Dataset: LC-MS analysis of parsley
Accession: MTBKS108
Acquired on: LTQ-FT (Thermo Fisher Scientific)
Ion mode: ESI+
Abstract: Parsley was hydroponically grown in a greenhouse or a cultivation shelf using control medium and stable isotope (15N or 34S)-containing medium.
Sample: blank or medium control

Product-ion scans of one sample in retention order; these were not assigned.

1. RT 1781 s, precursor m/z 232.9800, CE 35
Peak m/z	Intensity
176.875	2.9
191.824	100.0
194.927	2.5
209.806	16.9
215.160	2.2
218.023	13.1

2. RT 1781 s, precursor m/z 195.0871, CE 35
Peak m/z	Intensity
88.985	11.9
107.129	1.6
110.041	3.7
111.105	1.0
132.987	12.4
135.071	1.1
137.985	100.0
138.947	1.6
150.969	6.7
154.041	3.9
163.059	3.0
177.075	17.4
179.036	1.5

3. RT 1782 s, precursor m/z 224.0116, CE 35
Peak m/z	Intensity
97.103	3.3
107.135	1.8
120.921	2.7
134.916	1.2
137.070	1.1
149.195	1.6
152.082	22.6
153.022	8.7
154.148	2.1
162.857	1.5
165.027	8.4
166.028	1.8
166.827	2.7
170.214	2.2
176.888	1.1
180.013	2.9
181.002	2.9
182.961	100.0
193.106	1.1
200.899	6.8
204.079	3.8
205.043	4.7
205.998	12.7
207.162	47.9
208.133	20.7
209.089	3.3
214.977	5.0

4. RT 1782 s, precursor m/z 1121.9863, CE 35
Peak m/z	Intensity
562.331	1.1
572.954	2.3
656.096	4.6
666.195	1.4
678.281	2.4
678.915	1.0
736.309	2.5
766.473	15.3
768.063	1.3
778.141	14.6
778.920	10.8
789.959	6.0
790.588	1.9
878.189	23.2
879.235	25.5
890.160	37.0
891.210	5.8
969.977	6.8
990.105	100.0
991.245	10.4
1080.560	2.0

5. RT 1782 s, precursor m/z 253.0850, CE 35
Peak m/z	Intensity
99.030	10.6
105.107	4.7
109.121	2.8
120.942	4.8
128.976	15.4
148.892	3.0
151.039	51.0
152.074	2.8
162.935	2.6
165.016	4.9
171.155	3.0
177.120	9.8
181.076	8.4
185.105	4.0
195.026	23.6
197.245	45.0
207.231	20.6
208.171	6.1
208.956	6.3
221.124	11.8
225.030	23.2
226.080	5.1
228.958	3.8
230.072	4.2
235.071	100.0
236.050	6.9
238.187	3.0
240.988	9.3

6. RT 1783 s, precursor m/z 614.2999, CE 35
Peak m/z	Intensity
372.031	5.2
419.775	4.5
465.194	4.1
468.136	4.1
518.012	7.7
549.888	6.5
558.106	4.9
567.995	19.5
570.991	6.6
585.645	15.4
586.774	13.4
589.122	7.7
593.254	43.2
595.750	100.0
596.513	7.4
597.135	3.3
598.827	32.5
599.941	15.1
604.603	39.4

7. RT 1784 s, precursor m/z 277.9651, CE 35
Peak m/z	Intensity
149.102	1.0
205.884	1.3
220.108	1.0
231.183	2.0
235.157	100.0
236.989	36.0
254.256	2.3
254.919	1.1
260.247	6.5
261.236	2.5
261.970	1.8
263.018	2.2

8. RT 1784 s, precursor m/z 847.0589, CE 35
Peak m/z	Intensity
759.764	31.2
771.546	47.4
778.752	19.9
792.771	15.1
800.828	79.8
811.689	68.6
829.406	83.8
830.541	100.0
840.862	88.6

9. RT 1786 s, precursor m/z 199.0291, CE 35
Peak m/z	Intensity
66.990	6.0
69.055	19.9
71.097	6.2
71.974	9.9
79.020	6.4
81.036	18.0
82.980	38.5
84.059	3.6
85.078	3.4
86.082	5.2
93.061	14.6
95.018	13.6
96.048	3.6
96.964	36.4
100.092	7.9
107.037	23.6
108.890	4.0
111.100	22.6
114.107	13.3
121.025	18.1
124.152	4.0
125.113	7.8
128.127	11.3
135.148	4.1
157.907	100.0
163.110	9.1
180.162	8.9
181.139	11.9

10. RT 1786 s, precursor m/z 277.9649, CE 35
Peak m/z	Intensity
111.131	1.3
137.171	2.7
138.006	1.2
149.141	1.5
191.247	1.9
193.203	3.0
201.162	2.0
203.155	1.7
215.223	1.0
219.189	5.9
221.055	1.4
233.137	3.7
235.210	100.0
236.284	25.0
236.985	57.8
248.866	1.5
251.757	1.1
258.824	8.1
259.921	14.3
260.747	2.8
262.825	5.1
268.739	1.8

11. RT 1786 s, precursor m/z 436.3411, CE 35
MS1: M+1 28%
Peak m/z	Intensity
225.224	1.7
261.764	1.8
279.873	4.8
283.163	3.1
299.882	1.9
309.244	4.0
329.164	3.8
332.284	2.2
350.994	2.4
374.956	2.9
391.126	38.9
392.144	100.0
396.001	17.5
399.864	1.1
409.167	1.6
413.709	2.0
414.747	1.4
420.022	5.0

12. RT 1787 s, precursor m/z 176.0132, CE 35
Peak m/z	Intensity
133.021	8.5
134.996	100.0
136.966	8.4
144.948	1.5
148.068	6.0
152.962	7.8
157.973	76.9
163.928	2.6
174.067	1.1
